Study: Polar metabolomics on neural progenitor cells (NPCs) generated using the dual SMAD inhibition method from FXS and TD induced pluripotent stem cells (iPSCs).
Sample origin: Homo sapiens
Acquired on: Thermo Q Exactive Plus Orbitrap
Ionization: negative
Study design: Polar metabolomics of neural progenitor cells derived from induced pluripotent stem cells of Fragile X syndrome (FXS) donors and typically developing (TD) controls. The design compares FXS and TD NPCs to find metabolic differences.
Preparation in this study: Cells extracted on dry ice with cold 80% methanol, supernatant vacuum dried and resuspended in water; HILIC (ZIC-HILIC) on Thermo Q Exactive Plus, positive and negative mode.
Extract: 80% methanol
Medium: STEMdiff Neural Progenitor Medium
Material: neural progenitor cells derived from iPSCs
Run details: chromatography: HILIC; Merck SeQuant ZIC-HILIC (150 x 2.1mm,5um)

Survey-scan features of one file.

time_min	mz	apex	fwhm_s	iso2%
0.11	81.044	1.5e6	6	-
0.13	83.024	8.1e6	4	-
0.13	89.023	2.2e6	36	-
0.23	83.024	1.1e7	7	-
0.25	91.029	5.8e6	7	-
0.28	136.050	2.8e6	10	-
0.32	123.044	2.0e6	22	-
0.35	132.055	7.3e6	14	-
0.40	91.029	7.2e6	11	-
0.44	82.028	3.4e6	23	-
0.44	138.066	1.6e6	20	-
0.54	106.040	5.1e7	17	-
0.54	83.024	1.6e7	11	-
0.54	91.029	8.0e6	10	-
0.54	82.028	4.1e6	6	-
0.54	136.050	4.0e6	24	-
0.54	130.040	3.7e6	6	-
0.54	122.035	3.4e6	22	-
0.54	121.051	3.3e6	11	-
0.54	81.044	3.1e6	29	-
0.54	82.040	2.9e6	6	-
0.54	86.023	2.3e6	26	-
0.54	138.066	2.1e6	6	-
0.54	90.008	1.8e6	6	-
0.61	82.040	2.0e6	4	-
0.71	83.024	1.5e7	10	-
0.71	121.051	2.8e6	4	-
0.71	89.023	1.9e6	7	-
0.80	81.044	4.0e6	22	-
0.80	94.979	3.8e6	21	-
0.80	89.023	2.2e6	43	-
0.83	130.040	6.3e6	11	-
0.83	136.050	6.3e6	9	-
0.83	133.051	5.7e6	19	-
0.83	82.028	5.3e6	14	-
0.83	121.051	4.8e6	7	-
0.83	107.024	4.7e6	19	-
0.83	82.040	4.1e6	10	-
0.83	147.066	4.0e6	39	-
0.83	110.035	3.6e6	14	-
0.83	108.019	3.0e6	9	-
0.83	144.056	2.8e6	14	-
0.83	94.003	2.4e6	16	-
0.83	108.055	2.3e6	26	-
0.83	165.077	2.0e6	191	-
0.83	117.019	1.9e6	24	-
0.83	159.030	1.6e6	10	-
0.83	162.077	1.4e6	24	-
0.90	83.024	2.3e7	9	-
1.02	93.033	2.3e6	126	-
1.09	106.040	6.1e7	9	-
1.09	82.028	5.4e6	16	-
1.09	124.050	4.2e6	39	-
1.09	82.040	3.8e6	13	-
1.09	133.051	3.7e6	7	-
1.09	86.023	2.8e6	50	-
1.09	108.055	2.0e6	20	-
1.14	83.024	1.6e7	7	-
1.26	136.050	5.5e6	29	-
1.26	130.040	5.1e6	24	-
1.26	121.051	4.7e6	26	-
1.26	110.035	3.5e6	37	-
1.28	124.050	3.7e6	10	-
1.33	130.040	5.3e6	16	-
1.33	121.051	4.2e6	11	-
1.33	144.056	2.3e6	39	-
1.45	106.040	6.5e7	10	-
1.45	83.024	2.0e7	11	-
1.45	82.040	3.9e6	20	-
1.64	83.024	1.7e7	6	-
1.66	91.029	1.2e7	65	-
1.66	130.040	5.8e6	10	-
1.66	136.050	5.0e6	23	-
1.66	82.040	3.7e6	16	-
1.66	124.050	3.6e6	7	-
1.69	86.023	2.9e6	16	-
1.83	106.040	8.8e7	24	-
1.83	107.035	3.4e7	80	-
1.83	145.051	1.5e7	73	-
1.83	120.055	8.3e6	190	-
1.83	81.044	4.9e6	38	-
1.83	124.050	4.4e6	16	-
1.83	138.066	2.9e6	116	-
1.83	96.055	2.4e6	163	-
1.83	134.071	2.2e6	92	-
1.83	161.082	1.8e6	89	-
1.83	135.066	1.6e6	13	-
1.83	89.013	1.4e6	87	-
1.85	885.551	1.3e6	10	-
1.92	283.264	2.9e6	13	2
1.97	227.201	2.5e6	10	-
1.97	311.187	2.3e6	8	2
1.97	374.245	1.8e6	9	3
1.97	818.557	1.6e6	18	-
2.00	293.176	2.5e6	9	2
2.00	309.171	2.3e6	10	-
2.02	792.541	1.8e6	20	-
2.02	846.588	1.3e6	25	-
2.04	83.024	2.4e7	9	-
2.04	820.572	2.7e6	28	14
2.07	106.040	9.1e7	6	-
2.07	107.035	3.6e7	8	-
2.07	109.039	2.0e7	96	-
2.07	145.051	1.8e7	20	-
2.07	132.055	1.7e7	86	1
2.07	91.029	1.4e7	122	-
2.07	131.035	9.9e6	14	-
2.07	134.035	8.8e6	63	-
2.07	118.040	7.4e6	63	-
2.07	148.051	7.3e6	190	-
2.07	105.044	7.3e6	93	-
2.07	92.024	7.2e6	110	-
2.07	157.051	7.1e6	87	-
2.07	130.040	7.1e6	37	-
2.07	171.067	6.9e6	184	-
2.07	122.035	6.4e6	60	-
2.07	136.050	6.3e6	40	-
2.07	121.051	6.1e6	81	-
2.07	133.051	5.9e6	160	-
2.07	123.055	5.5e6	117	-
2.07	163.061	5.5e6	184	-
2.07	150.066	5.5e6	110	-
2.07	107.024	5.2e6	144	-
2.07	159.067	5.1e6	185	-
2.07	186.078	4.9e6	184	-
2.07	147.066	4.4e6	57	-
2.07	175.062	4.3e6	63	-
2.07	82.040	4.3e6	124	-
2.07	110.035	3.9e6	122	-
2.07	93.008	3.9e6	63	-
2.07	90.008	3.4e6	14	-
2.07	108.019	3.3e6	61	-
2.07	149.046	3.2e6	86	-
2.07	172.062	3.2e6	14	-
2.07	95.024	3.2e6	74	-
2.07	198.078	3.1e6	184	-
2.07	144.056	3.0e6	137	-
2.07	173.046	3.0e6	14	-
2.07	121.039	3.0e6	191	-
2.07	146.071	2.9e6	100	9
2.07	177.077	2.9e6	184	-
2.07	146.035	2.9e6	154	-
2.07	114.018	2.8e6	193	-
2.07	187.062	2.7e6	87	-
2.07	173.082	2.7e6	193	-
2.07	202.073	2.6e6	14	-
2.07	125.034	2.6e6	177	-
2.07	94.003	2.5e6	10	-
2.07	160.051	2.5e6	60	-
2.07	108.055	2.5e6	154	-
2.07	161.046	2.4e6	16	-
2.07	213.089	2.3e6	14	-
2.07	98.023	2.3e6	145	-
2.07	116.024	2.2e6	16	-
2.07	117.019	2.2e6	10	-
2.07	97.039	2.1e6	191	-
2.07	158.046	2.1e6	14	-
2.07	210.078	2.1e6	36	-
2.07	119.024	2.0e6	160	-
2.07	150.030	2.0e6	184	-
2.07	184.062	2.0e6	14	-
2.07	135.030	1.9e6	14	-
2.07	123.019	1.9e6	158	-
2.07	225.089	1.8e6	14	-
2.07	152.045	1.8e6	184	-
2.07	183.067	1.8e6	14	-
2.07	120.019	1.8e6	16	-
2.07	138.030	1.7e6	61	-
2.07	188.057	1.7e6	14	-
2.07	201.078	1.6e6	16	-
2.07	200.093	1.6e6	74	-
2.07	174.078	1.6e6	14	-
2.07	212.094	1.5e6	28	-
2.07	191.057	1.5e6	86	-
2.07	196.062	1.5e6	16	-
2.07	147.030	1.4e6	14	-
2.07	166.061	1.4e6	185	-
2.07	164.082	1.4e6	188	-
2.07	140.045	1.3e6	14	-
2.09	82.028	6.9e6	135	12
2.09	124.050	4.4e6	45	-
2.09	99.019	3.5e6	187	-
2.09	86.023	3.2e6	33	-
2.09	111.055	2.8e6	190	-
2.09	137.034	2.4e6	184	-
2.09	111.019	2.1e6	27	-
2.09	96.008	1.5e6	138	-
2.09	119.060	1.5e6	184	-
2.14	157.122	3.0e6	10	-
2.16	83.024	1.8e7	4	-
2.18	143.107	5.1e6	4	-
2.21	83.024	1.3e7	6	-
2.28	106.040	5.3e7	8	-
2.28	107.035	2.0e7	7	-
2.28	132.056	1.0e7	7	-
2.32	122.035	5.4e6	11	-
2.32	81.044	4.6e6	4	-
2.35	106.040	7.6e7	4	-
2.35	107.035	3.0e7	9	-
2.35	83.024	2.4e7	17	-
2.35	75.007	1.3e6	249	-
2.44	297.134	1.6e7	5	2
2.44	129.055	1.1e7	7	-
2.49	130.040	5.9e6	87	-
2.49	122.035	5.3e6	57	-
2.49	216.089	1.9e6	123	-
2.49	214.073	1.5e6	34	-
2.49	117.019	1.5e6	34	-
2.51	132.056	1.5e7	37	-
2.51	136.050	5.2e6	11	-
2.51	228.089	1.3e6	24	-
2.54	81.044	4.1e6	13	-
2.54	135.044	1.3e6	27	-
2.63	106.040	5.9e7	7	-
2.68	93.033	2.2e6	21	-
2.70	91.021	1.8e6	16	-
2.75	107.035	2.7e7	30	-
2.75	83.024	2.0e7	7	-
2.75	92.024	6.5e6	21	-
2.75	105.045	6.2e6	67	-
2.75	136.050	5.6e6	13	-
2.75	123.055	4.8e6	21	-
2.75	81.044	4.6e6	23	-
2.75	107.043	4.2e6	36	-
2.75	86.023	2.9e6	36	-
2.75	138.066	2.7e6	58	-
2.85	124.050	3.1e6	7	-
2.87	454.318	1.6e6	24	-
2.89	106.040	5.7e7	10	-
2.92	98.948	1.3e6	4	-
2.99	123.055	3.4e6	6	-
3.01	93.033	2.3e6	7	-
3.01	121.028	1.7e6	122	-
3.04	190.054	2.0e6	30	-
3.08	123.055	4.4e6	9	-
3.08	124.050	3.9e6	14	-
3.11	92.024	5.9e6	23	-
3.11	93.033	2.3e6	122	-
3.14	353.049	2.9e6	15	-
3.18	124.050	3.3e6	6	-
3.32	100.998	1.7e6	6	-
3.39	106.040	6.9e7	31	-
3.39	123.055	4.4e6	16	-
3.42	83.024	1.7e7	7	-
3.42	132.056	1.4e7	64	-
3.42	121.051	5.0e6	49	-
3.42	122.035	4.6e6	26	-
3.42	124.050	3.9e6	16	-
3.42	93.008	2.9e6	50	-
3.44	107.035	2.7e7	24	-
3.44	150.066	4.9e6	181	-
3.46	123.055	4.2e6	7	-
3.51	106.040	5.9e7	6	-
3.51	96.055	1.6e6	21	-
3.58	123.055	4.4e6	14	-
3.70	81.044	3.6e6	13	-
3.70	124.050	3.4e6	7	-
3.77	106.040	6.4e7	6	-
3.92	92.024	6.7e6	17	-
3.92	123.055	4.8e6	20	-
3.92	124.050	4.3e6	10	-
3.92	86.023	2.9e6	76	-
3.94	106.040	7.8e7	16	-
3.94	107.035	3.0e7	16	-
3.94	109.039	1.8e7	110	-
3.94	136.050	6.2e6	19	-
3.94	122.035	6.0e6	43	-
3.94	121.051	5.2e6	10	-
3.94	81.044	4.5e6	11	-
3.94	110.035	4.1e6	10	-
3.94	99.019	3.2e6	73	-
3.94	108.019	3.2e6	9	-
3.94	90.008	3.0e6	13	-
3.94	149.046	2.9e6	71	-
3.94	138.066	2.9e6	74	-
3.94	94.003	2.3e6	9	-
3.94	96.055	2.2e6	73	-
3.94	96.008	1.3e6	30	-
3.94	139.050	1.3e6	73	-
4.06	121.028	1.4e6	11	-
4.08	132.056	1.2e7	7	-
4.18	83.024	1.8e7	11	-
4.18	132.056	1.4e7	6	-
4.18	105.045	6.1e6	61	-
4.18	136.050	5.9e6	80	-
4.18	123.055	4.7e6	6	-
4.18	87.007	2.1e6	7	-
4.22	220.101	3.2e7	18	5
4.22	441.210	2.3e6	13	-
4.27	83.024	1.7e7	11	-
4.27	123.055	4.5e6	6	-
4.27	124.050	3.7e6	18	-
4.30	107.035	3.0e7	20	-
4.42	437.214	1.5e6	14	-
4.44	218.103	3.0e7	20	1
4.63	130.050	1.4e6	16	-
4.65	124.050	3.4e6	23	-
4.72	107.035	2.9e7	14	-
4.72	132.056	1.5e7	48	-
4.72	130.040	5.9e6	61	-
4.72	121.051	5.2e6	81	-
4.72	189.077	2.7e6	73	7
4.72	146.071	2.4e6	158	-
4.72	144.056	2.4e6	48	-
4.72	185.082	1.4e6	73	-
4.74	83.024	1.8e7	13	-
4.74	109.039	1.7e7	81	-
4.74	145.051	1.5e7	73	-
4.74	131.035	8.0e6	71	23
4.74	92.024	6.5e6	54	14
4.74	105.045	5.7e6	34	-
4.74	122.035	5.2e6	30	-
4.74	81.044	4.8e6	51	-
4.74	123.055	4.7e6	43	6
4.74	124.050	4.1e6	14	-
4.74	110.035	3.6e6	61	-
4.74	162.066	3.5e6	73	-
4.74	93.008	3.3e6	73	-
4.74	108.019	3.0e6	61	-
4.74	90.008	2.9e6	58	-
4.74	86.023	2.6e6	48	-
4.74	125.034	2.4e6	73	-
4.74	190.072	2.0e6	40	-
4.74	114.018	2.0e6	48	-
4.74	164.046	1.9e6	71	-
4.74	119.024	1.6e6	26	-
4.74	135.030	1.5e6	97	-
4.74	135.055	1.5e6	73	-
4.74	117.020	1.4e6	33	-
4.82	164.071	6.5e6	14	-
4.82	121.028	1.7e6	88	-
4.89	81.044	4.2e6	36	-
4.98	106.040	4.2e7	4	-
4.98	89.023	1.9e7	4	-
5.03	160.061	2.0e6	17	-
5.10	131.035	4.8e6	7	-
5.15	89.023	2.2e8	6	4
5.15	107.035	2.3e7	21	-
5.15	187.041	1.9e7	13	-
5.15	94.979	6.4e6	184	-
5.15	92.024	4.9e6	11	-
5.15	186.045	4.6e6	13	28
5.15	123.055	3.7e6	14	-
5.15	124.050	3.2e6	60	-
5.17	106.040	6.0e7	16	-
5.17	148.051	6.0e6	65	-
5.17	131.035	5.8e6	20	-
5.17	100.998	1.5e6	6	-
5.20	89.023	2.2e8	10	-
5.22	146.045	2.2e6	13	-
5.22	117.020	1.3e6	23	-
5.29	130.086	7.1e6	14	-
5.32	92.024	5.2e6	18	-
5.32	120.055	4.9e6	17	-
5.32	122.035	4.7e6	13	-
5.32	105.045	4.6e6	13	-
5.32	123.055	3.8e6	11	-
5.32	86.023	2.5e6	26	-
5.32	138.066	2.4e6	44	-
5.36	93.033	2.2e6	19	-
5.41	217.083	3.5e6	13	-
5.43	89.023	3.6e7	11	-
5.43	196.072	1.5e6	13	-
5.46	455.182	5.2e6	13	4
5.48	123.044	2.1e6	303	-
5.53	128.034	2.7e7	7	-
5.55	106.040	5.9e7	11	-
5.55	107.035	2.7e7	10	-
5.55	132.056	1.3e7	11	-
5.55	91.029	8.2e6	13	-
5.55	120.055	5.3e6	13	-
5.55	105.044	4.9e6	6	-
5.55	82.040	2.4e6	7	-
5.55	122.974	2.1e6	11	-
5.55	111.055	1.8e6	112	-
5.56	237.104	2.2e6	17	22
5.57	79.955	1.8e6	10	-
5.57	129.037	1.8e6	14	-
5.58	475.190	3.4e7	14	7
5.60	237.091	3.8e8	15	4
5.60	130.086	5.7e6	17	-
5.60	238.089	2.0e6	17	-
5.60	259.073	1.4e6	47	-
5.62	235.076	2.3e6	12	-
5.64	105.044	3.0e6	6	-
5.67	123.044	2.4e6	31	-
5.71	107.035	1.8e7	11	-
5.74	132.055	1.1e7	10	-
5.74	82.028	3.6e6	28	-
5.74	81.044	2.8e6	64	-
5.74	82.040	2.4e6	91	-
5.74	93.008	2.2e6	14	-
5.74	427.103	2.2e6	27	-
5.74	108.019	2.1e6	17	-
5.76	145.051	1.3e7	34	-
5.76	131.035	7.1e6	24	-
5.76	105.044	4.0e6	24	-
5.76	118.040	3.9e6	18	-
5.76	120.055	3.8e6	17	-
5.76	130.040	3.6e6	14	9
